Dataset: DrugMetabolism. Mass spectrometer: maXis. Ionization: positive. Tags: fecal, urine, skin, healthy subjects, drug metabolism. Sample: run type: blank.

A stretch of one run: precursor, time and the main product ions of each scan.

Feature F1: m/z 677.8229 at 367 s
247.8297 6
337.1057 44
338.1068 6
365.1360 100
366.1416 21

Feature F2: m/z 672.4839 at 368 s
81.0259 18
87.0444 15
99.0768 40
108.0824 83
117.0887 100
137.1046 70
157.1188 30
166.1264 59
175.1302 54
195.1467 36
195.8026 16
206.1371 26
215.1464 39
224.1675 16
233.1738 63
273.1833 19
279.1987 14
291.2193 35
337.1022 17
447.2902 24
503.3296 15
563.3702 23

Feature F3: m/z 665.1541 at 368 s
87.0392 56
99.0767 29
100.0798 19
108.0820 58
115.0706 45
117.0882 100
137.1037 62
157.1185 12
166.1252 51
175.1294 83
204.1551 14
215.1776 10
233.1722 44
273.1843 10
291.2177 21
349.2601 11
365.1349 12
467.3121 10
483.3573 15
524.8516 10
541.3832 10
663.4626 23

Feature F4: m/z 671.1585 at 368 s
99.0752 22
101.0908 14
108.0821 24
115.0714 22
117.0884 40
137.1022 33
166.1246 35
175.1315 22
186.1241 26
195.1452 38
195.8041 30
215.1461 16
233.1762 24
273.1905 14
291.2218 12
389.2645 12
427.2978 16
503.3185 13
667.4571 44
667.7902 100
668.1235 65
668.4510 44

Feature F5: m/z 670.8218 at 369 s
99.0764 40
108.0815 72
115.0712 26
117.0877 70
137.1048 31
157.1194 16
166.1262 28
175.1281 32
186.1222 21
215.1480 39
224.1689 18
233.1741 38
244.1645 24
273.1824 20
291.2160 28
389.2536 22
505.3366 22
621.4186 18
667.4580 93
667.7852 100
668.1216 87
668.4539 39

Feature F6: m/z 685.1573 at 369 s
101.0922 49
117.0904 41
137.1035 48
155.0756 36
157.1208 59
175.1395 43
255.2296 64
282.2744 38
306.1943 40
329.1868 48
337.1033 47
338.1212 42
366.1470 72
367.1460 100
408.2606 36
437.2890 39
666.4459 41
666.6321 59
668.1835 36
678.8424 39
681.5933 39
682.5895 36

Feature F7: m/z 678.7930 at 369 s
117.0889 5
337.1055 48
338.1058 9
365.1365 100
366.1380 18

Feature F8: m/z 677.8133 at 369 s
186.1190 6
337.1037 50
338.1102 12
365.1360 100
366.1400 24
467.3123 6
525.3420 5

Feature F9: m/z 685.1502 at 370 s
108.0833 33
115.0718 37
117.0862 31
137.1051 28
175.1314 100
193.1045 33
195.1505 62
203.0909 30
233.1799 67
255.2309 35
300.2809 28
305.8741 28
337.1060 79
342.7249 28
365.1358 94
366.1402 80
367.1427 49
368.1412 30
380.2436 31
467.3083 28
679.4967 32
681.4728 41

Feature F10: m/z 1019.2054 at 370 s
119.1042 2
265.1630 2
295.1230 2
337.1051 3
507.1262 2
563.3757 4
605.0851 2
621.4199 3
777.5287 2
783.0359 2
793.5264 3
795.5103 2
940.7565 2
975.0698 3
989.7042 3
1010.3192 2
1015.7231 4
1016.2109 5
1016.7208 10
1017.2248 6
1017.4188 3
1019.2063 100

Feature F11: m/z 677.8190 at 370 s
186.1223 7
247.8286 4
337.1055 41
338.1052 6
365.1367 100
366.1368 19
409.2667 6
447.2967 4
467.3083 4
496.3356 4

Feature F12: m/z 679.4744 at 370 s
117.0880 4
247.8309 4
248.1657 4
267.1766 5
273.1853 4
325.2193 5
337.1047 46
338.1124 7
365.1368 100
366.1405 30
409.2689 4
438.2872 6
676.7864 7
677.1129 7
